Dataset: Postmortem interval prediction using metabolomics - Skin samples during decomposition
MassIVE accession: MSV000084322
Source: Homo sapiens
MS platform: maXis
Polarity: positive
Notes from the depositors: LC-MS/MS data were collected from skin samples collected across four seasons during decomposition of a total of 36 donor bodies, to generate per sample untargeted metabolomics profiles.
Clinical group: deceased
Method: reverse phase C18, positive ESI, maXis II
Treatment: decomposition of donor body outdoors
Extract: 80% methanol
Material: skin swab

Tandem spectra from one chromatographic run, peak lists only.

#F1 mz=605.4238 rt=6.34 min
605.421 ... 100; 603.356 ... 8; 320.239 ... 10; 319.225 ... 25; 309.173 ... 5; 308.225 ... 6; 307.221 ... 24; 307.151 ... 5; 189.126 ... 4; 133.087 ... 4

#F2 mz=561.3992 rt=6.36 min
561.398 ... 100; 559.352 ... 4; 415.221 ... 3; 397.221 ... 4; 397.195 ... 4; 371.235 ... 6; 267.151 ... 5; 267.121 ... 4; 265.145 ... 3; 265.112 ... 4

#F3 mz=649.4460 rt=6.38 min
649.453 ... 100; 647.418 ... 10; 647.393 ... 10; 647.351 ... 8; 369.172 ... 17; 365.140 ... 10; 353.198 ... 6; 351.262 ... 5; 338.100 ... 7; 337.106 ... 33

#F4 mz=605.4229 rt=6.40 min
605.424 ... 100; 603.411 ... 8; 603.375 ... 7; 445.362 ... 6; 319.217 ... 15; 310.239 ... 7; 309.227 ... 6; 307.227 ... 6; 177.110 ... 8; 169.092 ... 5

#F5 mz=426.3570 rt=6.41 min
426.358 ... 100; 408.337 ... 11; 407.333 ... 23; 327.179 ... 8; 291.208 ... 7; 269.334 ... 7; 269.164 ... 8; 173.111 ... 8; 164.056 ... 9; 132.064 ... 7

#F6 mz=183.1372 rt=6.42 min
183.135 ... 100; 113.967 ... 12; 113.062 ... 9; 113.022 ... 10

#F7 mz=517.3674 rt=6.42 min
517.371 ... 100; 515.320 ... 7; 419.236 ... 3; 293.209 ... 3; 265.157 ... 3; 177.114 ... 8; 161.120 ... 3; 133.088 ... 10; 113.130 ... 3; 85.099 ... 3

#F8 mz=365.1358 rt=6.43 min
363.313 ... 88; 363.282 ... 42; 261.133 ... 30; 195.121 ... 100; 195.080 ... 43; 177.118 ... 65; 133.085 ... 47; 112.028 ... 37; 103.059 ... 28; 89.066 ... 52

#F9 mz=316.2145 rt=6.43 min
297.243 ... 10; 280.208 ... 8; 279.219 ... 28; 262.223 ... 6; 189.082 ... 6; 167.093 ... 6; 165.156 ... 6; 149.061 ... 100; 109.101 ... 9; 105.033 ... 6

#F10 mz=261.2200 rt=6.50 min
261.216 ... 100; 243.214 ... 55; 243.186 ... 15; 233.204 ... 19; 217.054 ... 18; 178.168 ... 16; 177.117 ... 18; 131.089 ... 22; 107.083 ... 20; 93.063 ... 23

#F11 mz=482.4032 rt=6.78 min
480.316 ... 8; 466.379 ... 30; 465.377 ... 100; 421.348 ... 13; 284.171 ... 8; 283.174 ... 31; 283.146 ... 7; 239.145 ... 7; 177.113 ... 15; 133.088 ... 21

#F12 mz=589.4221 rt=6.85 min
589.424 ... 100; 587.438 ... 3; 457.320 ... 2; 411.351 ... 3; 410.339 ... 2; 409.349 ... 5; 409.329 ... 5; 400.367 ... 2; 279.223 ... 3; 125.059 ... 3

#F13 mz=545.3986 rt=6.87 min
545.402 ... 100; 543.317 ... 2; 402.356 ... 2; 337.096 ... 2; 334.269 ... 2; 297.099 ... 2; 295.226 ... 3; 277.151 ... 2; 227.115 ... 2; 95.068 ... 2

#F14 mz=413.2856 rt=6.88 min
413.291 ... 100; 411.240 ... 3; 396.320 ... 3; 393.311 ... 2; 385.344 ... 2; 383.215 ... 2; 161.075 ... 3; 148.065 ... 2; 121.103 ... 2; 95.089 ... 2

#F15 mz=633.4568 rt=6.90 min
633.454 ... 100; 631.405 ... 2; 630.496 ... 4; 349.154 ... 2; 271.226 ... 2; 251.171 ... 2; 185.183 ... 2; 179.094 ... 4; 167.075 ... 2; 153.131 ... 2

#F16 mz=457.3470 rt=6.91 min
457.347 ... 100; 455.349 ... 26; 438.356 ... 3; 247.171 ... 4; 233.153 ... 6; 231.174 ... 3; 229.157 ... 7; 208.180 ... 3; 207.169 ... 6; 189.163 ... 3

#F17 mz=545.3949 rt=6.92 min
545.396 ... 100; 543.392 ... 3; 543.367 ... 4; 488.271 ... 5; 487.262 ... 5; 375.166 ... 5; 319.099 ... 3; 295.220 ... 3; 275.175 ... 3; 263.045 ... 3

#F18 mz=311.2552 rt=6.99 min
311.254 ... 100; 309.179 ... 9; 304.190 ... 8; 303.184 ... 14; 293.281 ... 20; 293.206 ... 16; 275.276 ... 18; 233.146 ... 8; 149.137 ... 8; 149.121 ... 12

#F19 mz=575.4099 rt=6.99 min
575.407 ... 100; 573.371 ... 6; 555.438 ... 3; 365.139 ... 5; 303.185 ... 8; 287.151 ... 3; 223.122 ... 3; 195.102 ... 3; 163.113 ... 3; 152.153 ... 3

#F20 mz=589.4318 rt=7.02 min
589.424 ... 100; 587.417 ... 6; 587.364 ... 6; 412.369 ... 4; 411.362 ... 6; 305.254 ... 3; 237.094 ... 4; 197.136 ... 4; 189.115 ... 5; 95.055 ... 3

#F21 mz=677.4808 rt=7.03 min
677.478 ... 100; 675.470 ... 2; 366.140 ... 4; 365.133 ... 29; 365.048 ... 2; 338.107 ... 4; 337.105 ... 16; 249.112 ... 2; 197.108 ... 2; 195.100 ... 3

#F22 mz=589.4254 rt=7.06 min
589.425 ... 100; 587.399 ... 2; 490.303 ... 1; 428.376 ... 1; 428.336 ... 1; 410.348 ... 3; 409.345 ... 13; 295.221 ... 2; 267.157 ... 1; 261.113 ... 1

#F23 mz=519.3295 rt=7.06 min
519.326 ... 16; 517.339 ... 22; 516.405 ... 17; 516.353 ... 25; 239.092 ... 100; 239.054 ... 27; 225.105 ... 19; 221.107 ... 18; 177.106 ... 17; 172.123 ... 16

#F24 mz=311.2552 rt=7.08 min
311.254 ... 100; 295.299 ... 5; 294.284 ... 5; 223.148 ... 6; 180.957 ... 6; 167.148 ... 8; 133.107 ... 5; 111.077 ... 7; 109.097 ... 5; 107.088 ... 6

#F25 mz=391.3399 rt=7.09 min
357.315 ... 20; 331.081 ... 20; 281.233 ... 20; 279.283 ... 25; 195.122 ... 100; 187.108 ... 20; 183.205 ... 28; 153.065 ... 21; 140.146 ... 24; 125.136 ... 22

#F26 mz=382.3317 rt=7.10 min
382.336 ... 62; 365.310 ... 23; 364.291 ... 20; 363.226 ... 14; 237.239 ... 13; 229.133 ... 12; 157.098 ... 12; 118.087 ... 16; 100.076 ... 100; 79.070 ... 14

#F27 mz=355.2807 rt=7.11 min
355.280 ... 100; 338.341 ... 9; 218.135 ... 8; 177.017 ... 9; 149.098 ... 8; 135.123 ... 8; 97.032 ... 7; 95.015 ... 8; 93.037 ... 7; 90.056 ... 48

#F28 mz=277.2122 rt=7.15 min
277.211 ... 100; 223.179 ... 3; 177.160 ... 3; 163.143 ... 4; 161.142 ... 5; 139.106 ... 3; 134.108 ... 3; 121.099 ... 5; 95.072 ... 3; 93.071 ... 5

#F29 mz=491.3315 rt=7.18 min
489.333 ... 34; 488.362 ... 27; 437.199 ... 12; 279.231 ... 13; 263.238 ... 13; 237.220 ... 18; 233.086 ... 14; 211.092 ... 100; 120.035 ... 12; 98.074 ... 11

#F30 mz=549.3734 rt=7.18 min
549.376 ... 100; 547.345 ... 13; 546.406 ... 25; 546.313 ... 12; 531.364 ... 5; 370.278 ... 5; 337.103 ... 9; 267.136 ... 5; 249.148 ... 5; 193.126 ... 5
